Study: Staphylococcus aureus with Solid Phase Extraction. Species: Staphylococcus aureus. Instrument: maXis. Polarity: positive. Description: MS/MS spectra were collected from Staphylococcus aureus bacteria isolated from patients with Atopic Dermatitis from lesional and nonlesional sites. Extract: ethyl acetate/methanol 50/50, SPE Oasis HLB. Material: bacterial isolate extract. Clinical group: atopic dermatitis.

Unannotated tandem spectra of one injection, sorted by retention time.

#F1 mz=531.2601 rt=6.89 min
m/z	intensité
531.266	100
488.292	20
515.237	16
487.284	14
263.037	12
407.210	11
376.124	8
529.388	8
313.848	8
209.913	7
473.088	5
319.109	5

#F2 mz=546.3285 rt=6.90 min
m/z	intensité
487.296	100
319.103	69
263.047	63
376.164	44
431.238	41
264.059	23
488.328	22
488.280	19
432.241	19
488.357	17
487.334	17
488.265	17
505.325	15
369.773	13

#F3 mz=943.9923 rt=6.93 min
m/z	intensité
943.999	100
278.929	16
307.153	13
315.236	12
360.811	11
457.172	9
941.502	3

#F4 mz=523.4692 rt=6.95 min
m/z	intensité
523.472	100
111.120	22
319.225	9
519.629	5

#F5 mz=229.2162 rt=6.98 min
m/z	intensité
191.153	100
85.095	91
115.075	84
135.096	83
172.088	64
124.080	22

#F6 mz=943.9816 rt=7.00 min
m/z	intensité
435.816	100
900.335	97
323.956	76
603.202	75
198.976	73
744.708	57
823.514	52
349.796	39
764.992	31
923.492	25
878.097	18

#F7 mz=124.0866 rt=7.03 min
m/z	intensité
124.086	100
102.954	14

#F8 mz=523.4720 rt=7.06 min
m/z	intensité
523.471	100
96.086	22
112.123	18
133.069	16
209.077	15
226.944	14
503.758	12
137.129	9
225.228	8
269.998	8
196.852	8

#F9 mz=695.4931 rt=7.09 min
m/z	intensité
523.470	100
524.478	32
95.086	13
165.161	7
525.478	6
125.131	5
524.902	4
109.098	4
521.795	4
356.999	4
568.256	4
299.258	3
225.224	3
328.935	3

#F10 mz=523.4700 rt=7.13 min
m/z	intensité
523.471	100
521.263	17
464.938	14
465.895	14
96.921	11
319.002	9
520.279	8
517.826	6
513.133	5
513.371	3

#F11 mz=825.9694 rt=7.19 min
m/z	intensité
825.964	100
497.272	37
411.952	26
254.927	23
353.257	22
327.149	20
824.411	20
496.852	19
581.938	18
246.877	18
462.694	17
383.965	17
198.981	16
823.025	16

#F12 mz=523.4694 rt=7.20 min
m/z	intensité
523.469	100
120.102	17
463.174	11
207.202	8
95.087	8
371.936	7
401.215	7

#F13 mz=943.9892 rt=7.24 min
m/z	intensité
943.979	100
240.906	23
354.272	18
740.441	17
889.370	15
248.173	13
668.281	13
306.867	11
940.518	10
767.490	8
909.055	4

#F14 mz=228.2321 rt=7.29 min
m/z	intensité
228.230	100
105.424	8

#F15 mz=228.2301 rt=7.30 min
m/z	intensité
228.231	100
111.115	3

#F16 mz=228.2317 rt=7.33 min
m/z	intensité
228.230	100
209.187	7

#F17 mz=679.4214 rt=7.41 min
m/z	intensité
679.425	100
677.409	17
589.360	13
368.239	13
323.197	12
341.265	12
555.122	12
466.747	11
289.214	10
568.951	9
469.033	6

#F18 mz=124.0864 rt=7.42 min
m/z	intensité
124.086	100
124.578	3
124.310	2

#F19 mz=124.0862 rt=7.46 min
m/z	intensité
124.087	100
116.973	11

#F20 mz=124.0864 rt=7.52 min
m/z	intensité
124.086	100
115.957	7

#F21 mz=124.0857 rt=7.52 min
m/z	intensité
124.087	100
123.096	10

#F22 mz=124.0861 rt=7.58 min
m/z	intensité
124.085	100
124.064	14
123.089	7

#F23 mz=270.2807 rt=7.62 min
m/z	intensité
270.281	100
270.068	15
270.228	14

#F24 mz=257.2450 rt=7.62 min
m/z	intensité
257.248	100
191.164	6
90.059	4
240.222	4

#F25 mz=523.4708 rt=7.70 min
m/z	intensité
523.468	100
83.077	19
207.065	18
178.979	14
270.876	13
156.941	13
390.812	12
216.933	12
125.134	11
207.205	11
253.118	10
203.130	7
494.738	7

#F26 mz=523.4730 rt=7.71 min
m/z	intensité
523.469	100
87.043	14
196.977	12
137.137	10
284.961	9
521.273	7
488.002	6
225.047	6
521.433	6
114.882	4
254.812	4
263.007	4
109.101	2

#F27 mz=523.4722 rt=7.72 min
m/z	intensité
207.206	100
109.102	86
95.081	81
441.020	59
521.348	56
390.921	54
519.054	49
458.767	44
515.576	41
521.434	36

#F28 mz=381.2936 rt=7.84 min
m/z	intensité
381.295	100

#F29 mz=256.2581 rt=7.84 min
m/z	intensité
256.261	100
238.256	13

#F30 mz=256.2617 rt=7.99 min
m/z	intensité
256.263	100
254.037	5

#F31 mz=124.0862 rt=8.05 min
m/z	intensité
124.085	100
123.096	16
124.175	2

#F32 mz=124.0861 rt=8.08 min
m/z	intensité
124.086	100
107.075	6

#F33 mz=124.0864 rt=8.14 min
m/z	intensité
124.086	100
123.095	11
123.941	6
124.391	2

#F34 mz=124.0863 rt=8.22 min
m/z	intensité
124.087	100
124.040	20
123.090	12

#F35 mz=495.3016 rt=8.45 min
m/z	intensité
495.299	100
269.296	10
367.032	10
326.196	8
493.541	7
365.200	7
376.921	7
367.796	6
356.121	5
455.077	4
493.358	4

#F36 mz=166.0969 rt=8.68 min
m/z	intensité
166.095	100
124.083	13

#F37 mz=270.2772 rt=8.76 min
m/z	intensité
270.278	100
243.095	6

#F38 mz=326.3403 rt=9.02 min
m/z	intensité
326.338	100
255.131	9
209.067	8
269.144	7
158.963	7
267.232	6
280.131	6

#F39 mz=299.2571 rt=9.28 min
m/z	intensité
299.259	100
109.097	3

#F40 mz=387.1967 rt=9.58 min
m/z	intensité
385.254	100
269.137	46
240.119	36
341.201	35
372.167	35
248.102	34
307.931	33
283.154	24
219.063	14
326.278	12

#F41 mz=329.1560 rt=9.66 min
m/z	intensité
329.154	100
270.274	34
238.890	23
267.170	12
255.118	11
327.208	7
269.073	5

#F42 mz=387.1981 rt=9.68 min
m/z	intensité
387.200	100
298.281	12
385.247	9
311.807	8
369.151	7
367.250	6
384.965	6

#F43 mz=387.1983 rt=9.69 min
m/z	intensité
387.199	100
385.251	20
309.016	14
179.178	11
200.060	10
341.193	8
351.045	4

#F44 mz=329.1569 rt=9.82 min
m/z	intensité
329.153	100
327.210	13
216.877	12
217.110	9
289.142	8
184.889	8
308.200	6
270.275	4

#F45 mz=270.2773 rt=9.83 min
m/z	intensité
270.279	100
253.220	8
198.067	5

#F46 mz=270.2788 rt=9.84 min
m/z	intensité
270.278	100
211.070	12

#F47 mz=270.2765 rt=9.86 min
m/z	intensité
270.279	100
230.143	15

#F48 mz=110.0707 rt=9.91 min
m/z	intensité
110.069	100
108.498	12
